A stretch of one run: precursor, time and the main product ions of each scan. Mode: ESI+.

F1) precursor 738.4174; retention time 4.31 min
86.0963 10
117.0733 9
175.0717 6
175.0968 8
184.0738 100
202.0969 6
219.1655 5
279.1743 5
280.0826 5
285.1164 7
299.0954 6
312.0712 6
329.1703 5
367.2121 8
373.2303 6
381.2189 6
394.2329 5
400.1188 6
407.2318 8
408.3014 5
411.2358 7
413.2209 6
420.2273 7
435.2752 7
448.1589 9
467.2260 5
472.2983 5
545.1806 10
632.3865 6
637.5755 10
734.4355 11
735.3901 11
735.4487 9
736.3333 6
736.4097 10
738.4194 37

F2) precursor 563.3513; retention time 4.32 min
83.0481 9
86.0957 5
89.0732 5
95.0486 5
113.0719 5
133.0849 7
147.1004 5
173.1191 7
175.1065 6
181.0930 5
193.1202 7
201.1119 6
215.1436 7
223.1192 7
224.1376 6
251.1231 7
278.2519 5
295.1516 6
374.2029 5
375.2174 7
381.2653 5
385.2177 5
387.2399 9
388.2408 6
389.2146 8
449.2258 5
507.2608 5
507.3330 6
517.3176 7
526.3046 6
527.2714 5
528.3259 5
529.3083 11
560.3156 8
561.3340 65
563.3559 100

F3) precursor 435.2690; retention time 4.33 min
97.0647 2
106.0353 1
133.0994 3
143.0003 1
155.0237 2
161.0947 2
169.1197 1
183.0800 1
207.0701 1
209.1461 1
221.0583 1
223.1337 2
227.1240 2
247.0963 1
275.1595 2
313.2119 1
323.1629 1
335.1866 2
378.8698 1
397.2340 1
398.2492 1
415.2484 4
421.3646 1
433.2510 30
433.3375 1
435.2700 100

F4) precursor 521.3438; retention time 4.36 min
85.0625 6
99.0453 5
117.0929 6
163.1158 6
167.0601 4
177.1272 5
184.0728 5
189.1199 6
195.1205 5
196.1343 4
197.0990 4
205.0170 4
206.1304 4
207.0793 4
217.1248 5
220.1157 4
221.1401 6
243.1255 4
273.1843 4
277.1358 5
293.2086 4
370.9029 4
387.2349 6
429.9137 4
461.2870 7
467.3078 4
468.3347 4
469.2760 4
476.2044 4
501.2684 5
502.3743 5
505.3502 4
518.3032 13
519.2981 46
519.3220 46
521.3439 100

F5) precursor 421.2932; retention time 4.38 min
85.0641 3
99.0456 4
99.0798 3
109.0642 3
122.1001 2
127.1509 2
133.1026 5
159.1136 3
163.1055 3
166.1192 5
183.1418 3
187.1232 3
200.0006 3
245.1282 3
263.1725 2
265.1009 6
278.1394 5
279.1914 3
283.0211 3
283.0822 3
289.0562 2
317.2162 3
330.2077 3
335.1779 4
346.1546 3
361.2379 7
374.6526 2
377.2274 3
393.8346 3
401.1936 3
402.2295 4
403.2803 14
411.5045 3
419.2397 36
419.2807 49
421.2914 100

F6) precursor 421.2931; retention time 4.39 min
93.0669 4
95.0512 3
117.0913 4
125.0626 4
155.0668 3
163.0658 4
165.1217 3
172.0855 3
189.1069 4
196.0808 5
207.1373 3
223.0979 5
229.0719 3
231.1757 4
238.1491 3
242.1449 3
242.2073 3
243.0961 4
245.0772 4
251.1204 3
257.0660 3
275.1096 5
282.9236 4
319.2499 3
361.2291 3
362.2563 6
383.2527 4
384.1955 3
388.2074 3
401.2661 5
403.2752 6
405.2711 7
414.7568 5
417.1519 4
419.2423 57
421.2903 100

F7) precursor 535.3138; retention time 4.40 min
149.0887 5
151.0425 7
151.1114 7
168.1248 6
186.1106 6
191.1406 5
227.1298 6
227.1659 10
229.1333 6
233.1133 8
245.0716 7
245.1377 8
293.2135 7
309.1750 14
329.1741 6
333.1620 8
334.1786 5
347.2189 7
355.1733 6
374.7524 6
375.2159 8
391.3074 5
393.2291 10
395.2520 6
397.1863 6
415.2345 6
417.2341 8
419.2446 7
445.2695 8
475.2668 7
477.3255 5
519.2463 6
519.3282 10
532.2948 6
533.2080 6
533.3061 100

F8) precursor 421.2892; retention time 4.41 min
87.0384 9
128.1056 7
135.1165 7
137.0968 10
151.0698 8
191.0744 9
196.1315 8
203.1388 7
211.0944 7
217.1304 7
225.1105 7
243.1267 7
243.9373 7
250.9814 9
255.1133 12
257.1164 7
263.0749 9
265.1408 8
265.1678 8
272.1495 9
301.1441 8
302.1252 8
313.2213 10
318.1157 7
325.1315 8
347.2648 7
357.1272 7
369.2854 7
378.0460 9
386.2045 7
386.2316 8
401.2532 12
419.2408 83
419.2728 79
419.3697 9
421.2882 100

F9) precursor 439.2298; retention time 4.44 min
81.0722 7
86.0570 4
121.0640 5
121.1091 4
123.0827 9
127.0727 4
131.0840 7
146.0612 5
147.1187 10
152.1097 5
153.1314 4
155.1128 6
159.0553 6
163.0477 6
181.1101 7
185.0865 4
196.0979 6
199.1161 4
209.1121 7
210.1848 5
233.1409 7
245.0265 5
245.0658 5
253.1767 7
294.1023 5
312.1204 10
324.2219 4
346.1383 4
375.1844 6
391.2213 6
423.1268 5
425.2435 6
436.2761 26
437.2209 12
437.2763 18
439.2288 100

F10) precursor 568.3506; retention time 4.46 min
97.1067 8
102.0686 8
103.0400 8
115.0716 14
133.0844 12
153.0922 17
165.0908 10
167.0363 8
173.1157 8
177.0480 11
189.1069 8
199.1310 8
206.1169 10
208.1281 12
209.0757 10
217.0817 9
221.1405 11
233.1199 9
251.1265 12
267.1761 10
293.2045 9
307.1911 8
381.8392 9
402.6874 10
407.2446 8
460.2230 8
519.3227 12
547.3528 15
550.7570 8
551.3307 10
565.2642 11
565.3736 100
566.2560 8
566.3041 13
566.3774 29
568.3568 13

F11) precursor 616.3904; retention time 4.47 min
133.0844 21
225.9315 25
227.9270 21
228.9113 24
243.9391 43
245.9344 47
246.9224 33
247.9353 54
248.9152 30
252.9270 21
254.9217 31
261.1483 24
269.9290 22
287.9485 44
289.9379 33
290.9248 35
305.1407 29
309.9390 21
311.9451 44
331.9555 45
332.9421 28
349.9621 24
351.9573 32
393.9702 69
411.2076 35
413.9855 28
429.2083 22
455.9903 61
475.9906 28
477.9860 26
540.0077 100
558.0158 84
595.3236 22
599.3458 26
613.3227 37
614.3220 65

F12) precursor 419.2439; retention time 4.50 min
107.0838 3
109.1010 6
125.0957 10
161.0966 3
161.1298 4
171.1149 5
189.1096 6
190.1233 4
204.1247 3
211.0922 7
212.1364 4
218.1157 4
221.1167 3
225.1088 3
227.1250 23
228.1259 5
231.0487 3
231.1513 3
233.1180 4
245.1357 4
249.1327 3
261.1068 3
269.0934 3
280.2750 3
289.1420 3
300.1412 3
342.2116 3
343.2336 4
349.6871 3
361.2385 11
388.2513 4
399.2307 17
400.2458 8
403.2551 4
417.2566 25
419.2405 100

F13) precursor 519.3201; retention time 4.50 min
89.0624 6
122.0643 6
125.0973 8
153.0902 12
168.1078 6
181.1181 7
213.1097 7
217.1267 7
218.1121 7
227.0627 8
235.1290 7
291.1698 7
325.0528 6
345.2290 13
349.1930 6
359.2095 7
373.1993 8
373.2230 15
390.1753 7
403.2576 7
421.2650 6
451.7583 7
457.7873 7
461.3088 6
463.3036 10
474.5218 8
483.3018 13
484.3031 6
499.3048 8
501.3031 11
502.3028 7
503.3214 7
516.3032 12
517.1786 7
517.3102 71
519.3252 100

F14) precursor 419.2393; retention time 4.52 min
83.0477 3
84.0888 3
98.9683 5
107.0713 4
111.0828 4
112.0889 4
121.0986 3
146.0544 4
147.0773 6
149.0221 5
173.0981 4
175.0761 5
195.1391 4
197.0495 4
211.0844 4
215.0662 5
227.1238 15
238.1688 4
239.1674 4
245.1381 4
249.1220 3
255.1037 4
256.1386 4
261.1539 5
307.1543 4
319.1811 5
333.1078 3
395.7273 4
396.2021 4
399.2423 14
399.2878 5
403.2630 4
417.1561 4
417.2535 22
417.7108 4
419.2406 100

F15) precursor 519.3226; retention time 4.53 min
97.1024 11
119.0522 8
123.0448 7
150.1006 7
153.0920 11
159.0923 7
175.1182 7
177.1122 13
189.1092 7
217.0325 7
227.1328 8
251.1358 7
261.1326 12
265.1072 8
279.1621 9
295.3578 7
315.1681 12
343.1864 7
359.1738 8
385.0139 7
387.2345 19
401.2297 7
403.2476 9
451.9221 7
461.2869 7
464.2785 8
481.2666 9
485.3225 7
501.3145 13
502.3199 10
503.3371 10
516.2576 13
516.2902 10
517.2713 23
517.3116 69
519.3293 100

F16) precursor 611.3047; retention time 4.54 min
87.0438 10
89.0606 9
121.1024 9
122.0690 9
123.0813 13
133.0869 25
135.1153 9
141.0873 10
168.1079 9
210.1170 9
233.0937 12
273.1190 12
285.0420 12
339.2246 9
359.3708 10
365.2256 9
369.2287 9
378.2692 10
387.2286 10
394.2293 9
395.1995 11
395.2171 11
401.2159 11
410.6937 9
419.2347 10
424.2742 9
449.2703 9
558.7805 9
594.3644 9
595.3447 13
608.3410 10
608.4062 12
608.8449 17
609.3303 52
609.6952 19
611.3027 100

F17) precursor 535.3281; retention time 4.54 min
89.0587 17
99.0795 8
147.1017 11
155.0716 6
166.0915 10
177.1090 7
181.0876 8
206.1197 8
207.0692 8
227.1667 9
229.1360 6
261.1259 10
265.1408 8
273.1852 9
291.1473 8
351.1833 7
351.2299 7
371.2110 6
375.2107 7
377.1971 9
384.7050 7
387.2417 7
391.2023 9
392.2249 9
409.2114 7
419.2392 25
433.2140 6
461.2526 10
477.2742 9
499.3099 8
501.3074 9
516.3117 9
517.3150 11
519.3084 9
533.3087 99
535.3268 100

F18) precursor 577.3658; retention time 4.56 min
89.0610 18
131.0868 12
133.0833 12
134.0968 12
143.1057 13
157.0748 13
162.0988 13
170.1139 12
177.1081 15
199.1187 13
213.1132 34
215.1243 15
249.1387 14
253.1553 15
267.1521 18
271.1482 13
279.1605 13
295.1910 14
361.2054 15
363.2188 18
373.2156 13
375.2110 13
377.2176 23
379.2468 15
387.2043 13
393.1940 12
399.2348 14
402.2039 13
419.2408 21
437.2481 20
503.3377 16
521.2889 16
532.3324 13
541.3413 14
574.3071 18
575.3248 100

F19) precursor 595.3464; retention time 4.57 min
89.0576 12
132.9941 11
133.0889 16
146.0871 12
153.0980 10
161.0945 13
177.1045 12
181.0617 10
181.0893 11
185.0784 10
215.1751 11
235.1328 10
249.1415 11
273.1424 12
280.1454 13
285.1396 11
307.2041 13
315.1686 11
319.1503 16
343.2318 11
349.1870 13
375.2044 14
379.2105 13
432.2119 14
437.2647 10
451.2651 13
455.2290 11
485.2372 11
503.3022 17
575.3566 14
585.3118 11
592.3157 15
592.3609 36
593.2786 17
593.3319 100
595.3403 74

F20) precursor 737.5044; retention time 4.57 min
173.0954 35
184.0719 71
185.1327 43
186.0932 49
193.1224 37
203.1445 57
208.1403 37
209.0533 35
260.1450 35
297.1859 37
325.1690 44
361.2208 44
370.1588 36
381.1661 45
409.2206 46
419.2447 38
436.2165 40
443.1157 35
451.2446 54
469.2422 46
514.2034 44
535.2613 51
589.3534 36
597.8530 40
600.2768 37
607.4340 51
641.2790 38
665.3602 36
672.3631 52
705.4157 36
717.0870 35
733.4476 54
734.3301 45
734.4257 100
735.3778 73
735.4168 64

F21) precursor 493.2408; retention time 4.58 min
93.0718 6
119.0826 3
123.0459 3
123.0747 3
125.0897 3
141.0902 4
145.0590 3
159.1135 3
165.0867 3
167.1484 4
209.1296 3
227.1378 3
233.1251 4
233.2016 3
243.1145 3
245.1382 4
259.0497 3
265.1450 3
266.0747 3
267.2025 3
271.1326 3
277.1951 3
283.1972 3
343.1800 3
351.2288 3
365.1385 5
398.1971 3
433.2630 4
441.2962 3
476.2995 3
477.2507 5
490.3162 4
491.2007 3
491.2675 15
491.3020 15
493.2434 100

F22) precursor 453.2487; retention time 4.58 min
119.0843 9
133.1014 9
153.1004 8
156.0114 9
163.1102 9
181.0460 7
181.1215 11
183.0975 8
187.1314 8
189.1081 11
189.1690 7
247.0951 10
249.1705 11
255.0488 9
259.0505 9
261.0381 9
261.1255 10
263.0817 12
267.1346 8
285.0220 13
298.1663 9
306.2190 9
335.1847 13
336.1929 9
357.6513 8
363.1789 14
383.2860 8
386.1368 8
393.6749 9
413.2434 8
417.2620 11
433.2175 8
435.2855 9
436.2748 10
451.2639 99
453.2450 100

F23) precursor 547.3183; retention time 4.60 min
114.0466 16
115.0720 16
131.0717 16
133.0907 16
157.0352 14
175.1069 25
179.0671 17
191.1062 16
199.0972 14
213.1070 49
217.1087 14
227.1309 36
231.1173 21
246.1247 20
257.1536 14
281.1785 19
313.2070 17
335.1862 14
341.1982 19
355.2072 31
359.2093 19
373.2244 49
375.1955 16
387.2069 25
401.2200 32
402.2216 15
429.2463 20
509.3456 17
511.2753 28
529.3011 48
530.2988 15
544.3370 17
545.2553 34
545.3066 43
545.3459 100
545.3932 29

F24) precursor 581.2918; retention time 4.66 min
87.0424 6
97.0670 6
123.0827 7
133.0851 10
143.1101 8
151.1139 9
153.0521 8
157.0873 8
175.1086 10
194.1309 7
203.7736 7
218.7856 6
267.1552 7
267.1953 9
268.1232 6
269.0809 7
329.1541 10
333.2003 6
335.2146 10
363.2143 15
367.1949 8
395.1669 6
407.2042 7
437.2566 6
438.2011 9
463.2733 9
479.2958 7
505.3432 7
561.3385 7
561.3803 7
562.3174 7
578.2943 7
578.3381 15
579.2720 14
579.3562 100
581.2926 87

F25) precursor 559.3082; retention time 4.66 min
79.0539 44
97.0643 72
117.0888 61
123.0810 87
127.0766 54
133.0891 67
135.0808 52
147.1156 41
151.1099 55
171.1018 88
173.1333 97
175.1045 57
177.1116 95
187.1508 61
189.1113 52
209.1555 74
213.1099 71
227.1231 62
238.0000 45
246.1107 44
249.1436 48
399.2364 43
415.2381 43
416.2506 43
445.2574 67
505.2414 55
505.3028 48
517.3284 49
522.3645 43
524.3672 51
525.3649 53
539.3347 61
540.3302 41
544.3192 46
557.3185 100
557.3655 85

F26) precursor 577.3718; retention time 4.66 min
81.0702 30
85.0658 26
89.0584 36
103.0410 31
121.1039 18
123.0782 17
133.0868 69
170.1163 22
175.1164 20
177.1116 28
207.0961 18
227.1251 25
257.1459 19
263.1240 20
333.1728 20
335.2224 40
361.2137 18
373.2053 46
377.1878 18
379.2271 25
393.2242 18
405.2373 18
407.2227 22
414.2426 20
417.2263 19
417.2577 25
437.2522 21
447.2500 18
463.2525 27
505.2809 20
517.2748 30
521.3050 20
544.3608 19
556.3424 22
574.3251 20
575.3215 100

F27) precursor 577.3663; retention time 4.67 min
83.0886 22
133.0863 35
144.1082 15
145.1050 18
167.1001 24
173.1159 17
185.0897 17
209.1230 16
213.0994 17
217.1423 41
223.1307 23
223.1488 15
227.1285 25
227.1596 16
249.1218 18
265.1067 16
297.8356 17
335.2234 29
415.2725 22
417.2284 28
421.2532 29
437.2593 16
458.2636 18
459.2425 18
463.2549 31
479.7115 16
506.1188 15
517.3314 24
522.3185 18
539.3102 28
557.3513 16
559.3583 59
561.3525 15
574.3217 20
575.3189 100
575.3736 55

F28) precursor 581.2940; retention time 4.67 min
115.0728 19
119.0851 10
121.1022 10
124.0785 8
143.1017 11
149.0972 8
161.0930 9
164.0729 9
167.0638 11
177.1096 20
184.0708 10
190.1358 8
225.0767 8
251.1018 9
267.1264 9
279.1552 8
309.1951 13
335.1790 10
353.1238 9
359.2478 9
363.2121 12
364.8178 8
375.2084 10
406.2197 8
419.2338 11
437.2446 16
440.1600 8
449.7379 10
463.2663 14
549.3751 10
563.3596 12
578.2934 11
578.3337 32
579.2616 13
579.3465 100
581.3005 47

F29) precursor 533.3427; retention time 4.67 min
83.0430 25
89.0588 37
99.0801 35
103.0770 26
125.0885 26
131.0854 27
133.0843 48
137.0991 30
143.1109 25
171.0981 23
184.0822 26
186.1038 25
211.1612 26
217.1428 31
245.1512 24
261.0508 23
293.2075 21
299.2405 22
300.1160 26
301.1721 24
309.1728 23
317.2015 23
319.1790 23
333.2041 23
355.2198 29
373.2166 52
391.2089 23
404.2290 23
405.2154 24
415.2514 27
478.2892 23
496.3321 23
515.3204 58
517.2802 25
531.2407 27
531.2919 100

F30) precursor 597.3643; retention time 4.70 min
101.0613 10
125.0898 11
138.0960 10
143.1060 19
149.1308 11
189.1136 27
191.1156 13
221.1355 15
223.0901 15
225.1123 12
239.0663 10
239.1161 11
241.1411 22
250.1923 13
286.1487 11
297.1388 19
310.0848 10
352.2110 10
353.2358 12
377.1929 11
386.2758 11
405.2385 11
409.2629 12
423.2128 22
425.1971 13
437.2568 22
475.2706 11
519.3090 12
522.2996 10
561.3115 19
561.3881 19
581.3649 23
594.2949 10
594.3355 22
595.2469 13
595.3434 100
